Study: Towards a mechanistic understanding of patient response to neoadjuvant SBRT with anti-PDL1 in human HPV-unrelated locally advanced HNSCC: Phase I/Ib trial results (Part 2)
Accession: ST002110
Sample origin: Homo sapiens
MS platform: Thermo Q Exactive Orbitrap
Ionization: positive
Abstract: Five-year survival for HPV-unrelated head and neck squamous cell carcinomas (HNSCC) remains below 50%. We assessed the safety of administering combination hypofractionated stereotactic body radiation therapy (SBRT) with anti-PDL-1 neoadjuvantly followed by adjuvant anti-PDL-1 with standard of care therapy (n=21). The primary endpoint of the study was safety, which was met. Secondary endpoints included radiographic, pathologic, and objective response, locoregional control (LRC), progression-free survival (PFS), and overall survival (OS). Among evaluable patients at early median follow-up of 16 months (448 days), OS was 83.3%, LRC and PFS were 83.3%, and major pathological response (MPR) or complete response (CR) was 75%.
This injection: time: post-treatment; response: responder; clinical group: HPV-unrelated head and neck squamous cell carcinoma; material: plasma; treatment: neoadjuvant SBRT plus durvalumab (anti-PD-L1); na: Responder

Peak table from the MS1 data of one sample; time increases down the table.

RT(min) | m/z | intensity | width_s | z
0.05 | 173.030 | 2.3e4 | 3 | -
0.06 | 133.927 | 3.1e4 | 2 | -
0.06 | 127.112 | 2.4e4 | 4 | -
0.06 | 110.060 | 2.3e4 | 3 | -
0.06 | 118.065 | 2.1e4 | 3 | -
0.08 | 173.984 | 2.3e4 | 3 | -
0.08 | 123.117 | 2.6e4 | 10 | -
0.08 | 185.154 | 2.5e4 | 6 | -
0.08 | 193.999 | 2.1e4 | 3 | -
0.10 | 332.916 | 2.7e4 | 2 | -
0.11 | 124.977 | 2.7e4 | 19 | -
0.12 | 99.014 | 6.0e4 | 9 | -
0.12 | 101.011 | 4.6e4 | 6 | -
0.12 | 332.977 | 2.7e4 | 8 | -
0.13 | 195.138 | 3.0e4 | 25 | -
0.13 | 132.066 | 2.9e4 | 11 | -
0.13 | 113.107 | 2.6e4 | 4 | -
0.13 | 181.993 | 2.3e4 | 2 | -
0.13 | 99.092 | 2.3e4 | 19 | -
0.13 | 325.220 | 3.0e4 | 18 | -
0.13 | 305.919 | 2.5e4 | 3 | -
0.14 | 215.010 | 3.0e4 | 7 | -
0.14 | 151.937 | 2.7e4 | 6 | -
0.14 | 162.002 | 2.5e4 | 5 | -
0.14 | 116.524 | 3.0e4 | 8 | -
0.15 | 122.547 | 8.7e4 | 5 | -
0.15 | 190.050 | 3.4e4 | 24 | -
0.15 | 160.986 | 3.1e4 | 12 | -
0.15 | 116.082 | 2.9e4 | 10 | -
0.15 | 182.948 | 2.9e4 | 4 | -
0.15 | 330.915 | 2.8e4 | 4 | -
0.15 | 174.112 | 2.8e4 | 6 | -
0.15 | 332.916 | 2.7e4 | 7 | -
0.15 | 137.079 | 2.7e4 | 6 | -
0.15 | 180.951 | 2.7e4 | 3 | -
0.15 | 114.066 | 2.6e4 | 7 | -
0.15 | 152.036 | 2.5e4 | 4 | -
0.15 | 161.003 | 2.4e4 | 6 | -
0.15 | 133.927 | 2.1e4 | 3 | -
0.16 | 102.066 | 3.5e4 | 30 | -
0.16 | 95.044 | 2.8e4 | 4 | -
0.16 | 212.944 | 2.8e4 | 14 | -
0.16 | 337.014 | 2.7e4 | 4 | -
0.16 | 183.033 | 2.5e4 | 4 | -
0.16 | 325.881 | 2.5e4 | 2 | -
0.16 | 195.962 | 2.5e4 | 5 | -
0.16 | 167.963 | 2.5e4 | 8 | -
0.18 | 156.997 | 2.8e4 | 3 | -
0.18 | 165.091 | 2.3e4 | 4 | -
0.19 | 88.023 | 2.8e4 | 3 | -
0.19 | 168.123 | 2.6e4 | 5 | -
0.19 | 127.112 | 2.1e4 | 5 | -
0.19 | 72.937 | 2.3e4 | 3 | -
0.19 | 129.055 | 1.9e4 | 2 | -
0.20 | 208.028 | 2.2e4 | 5 | -
0.20 | 243.070 | 1.9e4 | 4 | -
0.21 | 159.084 | 3.3e4 | 11 | -
0.21 | 367.991 | 2.1e4 | 2 | -
0.21 | 112.520 | 9.0e4 | 6 | -
0.21 | 99.014 | 6.9e4 | 1 | -
0.21 | 124.097 | 2.8e4 | 6 | -
0.21 | 369.351 | 2.4e4 | 10 | -
0.21 | 85.028 | 2.4e4 | 6 | -
0.21 | 193.034 | 1.8e4 | 3 | -
0.22 | 70.492 | 3.1e4 | 24 | -
0.22 | 142.962 | 2.3e4 | 9 | -
0.22 | 351.012 | 2.2e4 | 4 | -
0.22 | 330.915 | 2.2e4 | 3 | -
0.22 | 209.028 | 2.0e4 | 2 | -
0.23 | 133.530 | 2.6e4 | 6 | -
0.24 | 253.070 | 2.3e4 | 4 | -
0.24 | 115.095 | 2.2e4 | 3 | -
0.24 | 114.066 | 2.5e4 | 11 | -
0.26 | 125.060 | 2.2e4 | 10 | -
0.26 | 138.980 | 3.0e4 | 24 | -
0.26 | 285.909 | 2.8e4 | 21 | -
0.26 | 133.927 | 2.8e4 | 7 | -
0.26 | 102.508 | 2.6e4 | 11 | -
0.26 | 122.096 | 2.4e4 | 7 | -
0.26 | 221.994 | 2.2e4 | 6 | -
0.27 | 182.947 | 2.8e4 | 4 | -
0.27 | 112.076 | 2.7e4 | 7 | -
0.27 | 151.937 | 2.6e4 | 3 | -
0.27 | 153.948 | 2.6e4 | 20 | -
0.27 | 332.977 | 2.5e4 | 12 | -
0.27 | 146.961 | 2.5e4 | 19 | -
0.27 | 249.943 | 2.5e4 | 3 | -
0.27 | 185.153 | 2.4e4 | 15 | -
0.27 | 337.014 | 2.3e4 | 14 | -
0.27 | 295.896 | 2.3e4 | 2 | -
0.27 | 124.097 | 2.2e4 | 2 | -
0.27 | 305.919 | 2.1e4 | 3 | -
0.27 | 173.117 | 2.0e4 | 10 | -
0.27 | 214.988 | 3.6e4 | 29 | -
0.27 | 193.999 | 2.3e4 | 13 | -
0.27 | 213.185 | 2.2e4 | 12 | -
0.27 | 170.949 | 2.0e4 | 3 | -
0.28 | 137.079 | 2.5e4 | 5 | -
0.28 | 142.962 | 2.4e4 | 4 | -
0.28 | 215.010 | 2.4e4 | 9 | -
0.29 | 116.524 | 3.5e4 | 8 | -
0.29 | 126.091 | 3.0e4 | 4 | -
0.29 | 95.044 | 2.6e4 | 14 | -
0.30 | 112.520 | 9.1e4 | 12 | -
0.30 | 101.011 | 3.0e4 | 4 | -
0.30 | 321.884 | 2.7e4 | 5 | -
0.30 | 174.112 | 2.6e4 | 7 | -
0.30 | 293.884 | 2.0e4 | 3 | -
0.30 | 157.097 | 2.7e4 | 20 | -
0.30 | 330.916 | 2.4e4 | 2 | -
0.31 | 225.075 | 2.8e4 | 6 | -
0.31 | 123.117 | 2.3e4 | 6 | -
0.32 | 181.993 | 3.2e4 | 8 | -
0.32 | 173.081 | 2.8e4 | 5 | -
0.32 | 135.080 | 2.2e4 | 10 | -
0.32 | 127.112 | 2.2e4 | 5 | -
0.32 | 168.123 | 2.5e4 | 6 | -
0.33 | 113.107 | 2.5e4 | 4 | -
0.33 | 177.956 | 1.9e4 | 3 | -
0.34 | 101.011 | 3.3e4 | 4 | -
0.35 | 209.153 | 2.6e4 | 3 | -
0.35 | 189.980 | 2.2e4 | 3 | -
0.35 | 207.985 | 1.7e4 | 2 | -
0.36 | 149.988 | 2.5e4 | 9 | -
0.36 | 167.963 | 2.4e4 | 8 | -
0.36 | 208.028 | 2.1e4 | 4 | -
0.37 | 367.991 | 2.1e4 | 4 | -
0.37 | 183.138 | 2.0e4 | 2 | -
0.37 | 157.122 | 2.9e4 | 18 | -
0.37 | 371.019 | 2.7e4 | 7 | -
0.37 | 75.935 | 2.4e4 | 6 | -
0.37 | 72.937 | 2.4e4 | 6 | -
0.38 | 237.020 | 2.6e4 | 2 | -
0.38 | 219.966 | 2.4e4 | 9 | -
0.38 | 152.036 | 2.1e4 | 4 | -
0.39 | 127.967 | 4.3e4 | 18 | -
0.39 | 332.916 | 2.3e4 | 3 | -
0.40 | 101.011 | 3.4e4 | 3 | -
0.40 | 171.138 | 3.0e4 | 24 | -
0.40 | 137.964 | 2.7e4 | 14 | -
0.40 | 269.902 | 2.3e4 | 3 | -
0.41 | 99.013 | 5.6e4 | 3 | -
0.42 | 151.937 | 2.7e4 | 5 | -
0.42 | 102.508 | 2.6e4 | 10 | -
0.42 | 197.153 | 2.5e4 | 3 | -
0.42 | 129.054 | 2.2e4 | 5 | -
0.42 | 125.060 | 2.8e4 | 12 | -
0.42 | 195.962 | 1.9e4 | 4 | -
0.43 | 223.096 | 3.3e4 | 10 | -
0.43 | 197.000 | 3.2e4 | 13 | -
0.43 | 249.943 | 2.9e4 | 10 | -
0.43 | 126.055 | 2.7e4 | 19 | -
0.43 | 325.220 | 2.7e4 | 6 | -
0.43 | 170.949 | 2.6e4 | 4 | -
0.43 | 174.112 | 2.5e4 | 10 | -
0.43 | 193.999 | 2.5e4 | 4 | -
0.43 | 119.014 | 2.4e4 | 3 | -
0.43 | 172.985 | 2.4e4 | 2 | -
0.43 | 212.944 | 2.4e4 | 5 | -
0.43 | 76.076 | 2.3e4 | 3 | -
0.43 | 99.092 | 2.3e4 | 4 | -
0.43 | 168.123 | 2.3e4 | 3 | -
0.43 | 115.095 | 2.2e4 | 5 | -
0.43 | 113.107 | 2.1e4 | 4 | -
0.43 | 351.012 | 2.0e4 | 4 | -
0.43 | 208.028 | 1.8e4 | 2 | -
0.43 | 132.066 | 2.9e4 | 20 | -
0.43 | 151.075 | 2.9e4 | 16 | -
0.43 | 126.091 | 2.9e4 | 11 | -
0.43 | 369.351 | 2.6e4 | 13 | -
0.43 | 161.128 | 2.6e4 | 7 | -
0.43 | 177.956 | 2.5e4 | 8 | -
0.43 | 215.010 | 2.3e4 | 3 | -
0.43 | 122.096 | 2.2e4 | 5 | -
0.44 | 101.011 | 3.1e4 | 7 | -
0.44 | 289.980 | 2.6e4 | 7 | -
0.45 | 124.097 | 3.2e4 | 15 | -
0.45 | 189.980 | 2.6e4 | 8 | -
0.45 | 181.993 | 2.6e4 | 6 | -
0.45 | 137.096 | 2.6e4 | 12 | -
0.45 | 293.884 | 2.1e4 | 8 | -
0.45 | 101.012 | 3.6e4 | 6 | -
0.45 | 219.966 | 2.4e4 | 7 | -
0.45 | 183.138 | 2.2e4 | 3 | -
0.47 | 237.020 | 2.8e4 | 2 | -
0.47 | 115.039 | 2.4e4 | 3 | -
0.47 | 198.978 | 2.2e4 | 4 | -
0.47 | 72.937 | 2.0e4 | 4 | -
0.47 | 126.955 | 2.4e4 | 7 | -
0.48 | 85.028 | 2.5e4 | 5 | -
0.48 | 87.004 | 2.2e4 | 4 | -
0.48 | 125.530 | 2.8e4 | 3 | -
0.48 | 111.044 | 1.9e4 | 3 | -
0.49 | 112.520 | 8.8e4 | 7 | -
0.49 | 241.216 | 3.0e4 | 7 | -
0.49 | 145.960 | 2.9e4 | 14 | -
0.49 | 204.989 | 2.8e4 | 5 | -
0.49 | 112.076 | 2.6e4 | 10 | -
0.49 | 371.019 | 2.5e4 | 8 | -
0.49 | 115.095 | 2.5e4 | 5 | -
0.49 | 159.006 | 2.3e4 | 10 | -
0.49 | 127.112 | 2.2e4 | 9 | -
0.49 | 134.081 | 2.1e4 | 5 | -
0.49 | 172.133 | 2.1e4 | 3 | -
0.50 | 149.988 | 2.9e4 | 4 | -
0.50 | 73.065 | 2.9e4 | 7 | -
0.50 | 202.974 | 2.7e4 | 4 | -
0.50 | 120.965 | 2.3e4 | 3 | -
0.50 | 75.935 | 2.3e4 | 6 | -
0.50 | 99.014 | 5.4e4 | 4 | -
0.52 | 204.967 | 3.3e4 | 11 | -
0.52 | 225.075 | 3.1e4 | 7 | -
0.52 | 195.138 | 2.5e4 | 3 | -
0.52 | 213.185 | 2.5e4 | 3 | -
0.52 | 211.044 | 2.4e4 | 5 | -
0.52 | 114.066 | 2.2e4 | 3 | -
0.53 | 227.200 | 3.0e4 | 16 | -
0.53 | 138.055 | 3.0e4 | 24 | -
0.53 | 70.492 | 2.5e4 | 2 | -
0.53 | 76.076 | 2.0e4 | 3 | -
0.53 | 85.078 | 2.7e4 | 15 | -
0.53 | 269.902 | 2.4e4 | 4 | -
0.53 | 153.938 | 2.4e4 | 3 | -
0.53 | 138.480 | 2.3e4 | 2 | -
0.53 | 326.937 | 2.1e4 | 2 | -
0.53 | 305.919 | 2.0e4 | 2 | -
0.54 | 156.997 | 2.9e4 | 10 | -
0.54 | 97.065 | 2.3e4 | 3 | -
0.54 | 137.096 | 2.3e4 | 3 | -
0.54 | 183.033 | 2.2e4 | 5 | -
0.55 | 181.993 | 2.2e4 | 4 | -
0.56 | 180.950 | 2.9e5 | 1 | -
0.56 | 110.522 | 1.3e5 | 1 | -
0.56 | 99.014 | 7.7e4 | 3 | -
0.56 | 124.038 | 3.0e5 | 5 | -
0.56 | 167.963 | 2.9e5 | 1 | -
0.56 | 169.960 | 1.9e5 | 1 | -
0.56 | 171.959 | 1.6e5 | 2 | -
0.57 | 273.916 | 2.3e5 | 3 | -
0.57 | 158.981 | 1.8e5 | 2 | -
0.57 | 314.943 | 1.6e5 | 3 | -
0.57 | 251.929 | 1.6e5 | 3 | -
0.57 | 136.062 | 1.6e5 | 2 | -
0.57 | 222.899 | 1.3e5 | 2 | -
0.57 | 211.039 | 1.2e5 | 3 | -
0.58 | 117.990 | 2.0e5 | 2 | -
0.58 | 142.035 | 1.6e5 | 2 | -
0.58 | 170.046 | 1.5e5 | 3 | -
0.58 | 387.934 | 1.4e5 | 2 | -
0.58 | 231.970 | 1.3e5 | 2 | -
0.58 | 305.912 | 1.2e5 | 2 | -
0.58 | 297.955 | 8.8e4 | 3 | -
0.58 | 159.017 | 2.8e5 | 3 | -
0.58 | 299.962 | 2.5e5 | 3 | -
0.58 | 263.925 | 2.3e5 | 3 | -
0.58 | 394.973 | 2.0e5 | 2 | -
0.58 | 216.018 | 1.6e5 | 3 | -
0.58 | 115.957 | 1.5e5 | 2 | -
0.58 | 256.983 | 1.4e5 | 2 | -
0.58 | 231.935 | 1.3e5 | 2 | -
0.58 | 127.003 | 1.1e5 | 3 | -
0.58 | 115.028 | 1.0e5 | 3 | -
0.58 | 160.987 | 6.9e4 | 2 | -
0.59 | 247.948 | 3.0e5 | 3 | -
0.59 | 186.018 | 2.8e5 | 3 | -
0.59 | 299.971 | 2.7e5 | 3 | -
0.59 | 229.937 | 2.7e5 | 2 | -
0.59 | 279.924 | 2.7e5 | 3 | -
0.59 | 272.961 | 2.7e5 | 3 | -
0.59 | 375.873 | 2.7e5 | 2 | -
0.59 | 254.986 | 2.4e5 | 2 | -
0.59 | 184.030 | 2.1e5 | 3 | -
0.59 | 572.836 | 1.8e5 | 2 | -
0.59 | 292.925 | 1.6e5 | 3 | -
0.59 | 309.974 | 1.5e5 | 2 | -
0.59 | 244.946 | 1.5e5 | 2 | -
0.59 | 170.041 | 1.5e5 | 2 | -
0.59 | 235.952 | 1.4e5 | 2 | -
0.59 | 72.028 | 1.4e5 | 3 | -
0.59 | 133.968 | 1.4e5 | 2 | -
0.59 | 389.894 | 1.4e5 | 3 | -
0.59 | 161.014 | 1.4e5 | 2 | -
0.59 | 177.007 | 1.3e5 | 3 | -
0.59 | 276.947 | 1.2e5 | 2 | -
0.59 | 198.010 | 1.2e5 | 3 | -
0.59 | 116.986 | 9.1e4 | 1 | -
0.59 | 284.925 | 8.7e4 | 2 | -
0.59 | 177.051 | 7.7e4 | 2 | -
0.60 | 362.885 | 3.1e5 | 3 | -
0.60 | 359.895 | 3.0e5 | 2 | -
0.60 | 499.881 | 2.9e5 | 3 | -
0.60 | 184.003 | 2.7e5 | 3 | -
0.60 | 483.904 | 2.5e5 | 2 | -
0.60 | 136.008 | 2.2e5 | 2 | -
0.60 | 260.924 | 2.1e5 | 3 | -
0.60 | 138.511 | 2.0e5 | 2 | -
0.60 | 89.545 | 2.0e5 | 3 | -
0.60 | 300.963 | 2.0e5 | 3 | -
0.60 | 371.957 | 1.8e5 | 2 | -
0.60 | 68.982 | 1.8e5 | 2 | -
0.60 | 174.991 | 1.4e5 | 3 | -
0.60 | 288.938 | 1.4e5 | 3 | -
0.60 | 302.003 | 1.4e5 | 2 | -
0.60 | 142.071 | 1.4e5 | 2 | -
0.60 | 489.853 | 1.4e5 | 2 | -
0.60 | 274.957 | 1.4e5 | 3 | -
0.60 | 298.966 | 1.4e5 | 3 | -
0.60 | 249.945 | 1.2e5 | 2 | -
0.60 | 302.935 | 1.2e5 | 2 | -
0.60 | 372.923 | 1.1e5 | 2 | -
0.60 | 253.982 | 1.0e5 | 2 | -
0.60 | 274.949 | 1.0e5 | 2 | -
0.60 | 65.011 | 9.9e4 | 2 | -
0.60 | 186.007 | 9.9e4 | 2 | -
0.60 | 413.950 | 8.9e4 | 2 | -
0.60 | 346.908 | 3.3e5 | 3 | -
0.60 | 101.053 | 2.4e5 | 3 | -
0.60 | 325.951 | 2.0e5 | 3 | -
0.60 | 243.959 | 2.0e5 | 3 | -
0.60 | 86.992 | 1.9e5 | 2 | -
0.60 | 80.988 | 1.8e5 | 3 | -
0.60 | 588.813 | 1.6e5 | 3 | -
0.60 | 325.019 | 1.4e5 | 2 | -
0.60 | 91.527 | 1.3e5 | 2 | -
0.60 | 155.013 | 1.1e5 | 3 | -
0.60 | 316.914 | 9.8e4 | 2 | -
0.61 | 426.928 | 2.7e5 | 3 | -
0.61 | 126.983 | 2.0e5 | 3 | -
0.61 | 104.532 | 2.0e5 | 3 | -
0.61 | 333.447 | 1.9e5 | 2 | -
0.61 | 159.024 | 1.9e5 | 3 | -
0.61 | 111.537 | 1.6e5 | 3 | -
0.61 | 321.939 | 1.6e5 | 3 | -
0.61 | 158.012 | 1.5e5 | 3 | -
0.61 | 92.541 | 1.5e5 | 3 | -
0.61 | 158.049 | 1.4e5 | 3 | -
0.61 | 103.532 | 1.3e5 | 2 | -
0.61 | 284.986 | 1.3e5 | 3 | -
0.61 | 74.975 | 1.1e5 | 3 | -
0.61 | 186.043 | 3.4e5 | 3 | -
0.61 | 474.832 | 3.3e5 | 3 | -
0.61 | 115.087 | 3.3e5 | 2 | -
0.61 | 437.911 | 3.2e5 | 1 | -
0.61 | 93.015 | 3.1e5 | 2 | -
0.61 | 526.843 | 2.8e5 | 1 | -
0.61 | 284.937 | 2.8e5 | 2 | -
0.61 | 106.029 | 2.7e5 | 3 | -
0.61 | 177.996 | 2.2e5 | 2 | -
0.61 | 157.028 | 2.1e5 | 3 | -
0.61 | 515.859 | 1.9e5 | 3 | -
0.61 | 190.965 | 1.8e5 | 2 | -
0.61 | 93.024 | 1.8e5 | 3 | -
0.61 | 155.505 | 1.7e5 | 3 | -
0.61 | 218.910 | 1.3e5 | 3 | -
0.61 | 117.022 | 9.5e4 | 3 | -
0.62 | 538.876 | 3.2e5 | 1 | -
0.62 | 81.014 | 2.9e5 | 4 | -
0.62 | 72.009 | 2.9e5 | 3 | -
0.62 | 111.549 | 2.8e5 | 2 | -
0.62 | 253.047 | 2.3e5 | 2 | -
0.62 | 317.115 | 2.2e5 | 3 | -
0.62 | 278.893 | 1.9e5 | 2 | -
0.62 | 91.528 | 1.8e5 | 2 | -
0.62 | 321.034 | 1.6e5 | 1 | -
0.62 | 92.024 | 1.5e5 | 3 | -
0.62 | 173.078 | 1.5e5 | 3 | -
0.62 | 88.525 | 1.4e5 | 3 | -
0.62 | 80.016 | 1.2e5 | 2 | -
0.62 | 476.906 | 3.3e5 | 1 | -
0.62 | 606.863 | 3.2e5 | 1 | -
0.62 | 101.528 | 2.7e5 | 3 | -
0.62 | 113.035 | 2.6e5 | 3 | -
0.62 | 224.927 | 1.8e5 | 2 | -
0.62 | 168.921 | 1.8e5 | 1 | -
0.62 | 206.954 | 1.3e5 | 1 | -
0.62 | 145.133 | 1.0e5 | 3 | -
0.63 | 660.806 | 3.2e5 | 2 | -
0.63 | 388.857 | 3.0e5 | 2 | -
0.63 | 524.831 | 3.0e5 | 2 | -
0.63 | 592.818 | 2.4e5 | 2 | -
0.63 | 796.781 | 2.3e5 | 1 | -
0.63 | 544.893 | 2.1e5 | 1 | -
0.63 | 612.881 | 1.9e5 | 1 | -
0.63 | 442.867 | 1.8e5 | 1 | -
0.63 | 864.768 | 1.6e5 | 1 | -
0.63 | 715.827 | 1.2e5 | 1 | -
0.63 | 322.867 | 1.1e5 | 1 | -
0.63 | 155.079 | 3.3e5 | 2 | -
0.63 | 270.977 | 2.6e5 | 2 | -
0.63 | 343.025 | 2.4e5 | 2 | -
0.63 | 286.951 | 1.7e5 | 1 | -
0.63 | 157.080 | 1.5e5 | 3 | -
0.63 | 245.048 | 1.5e5 | 1 | -
0.63 | 655.827 | 1.3e5 | 1 | -
0.64 | 207.050 | 3.4e5 | 2 | -
0.64 | 313.035 | 2.8e5 | 2 | -
0.64 | 201.089 | 2.6e5 | 3 | -
0.64 | 193.035 | 2.4e5 | 2 | -
0.64 | 954.747 | 2.3e5 | 1 | -
0.64 | 720.837 | 2.2e5 | 1 | -
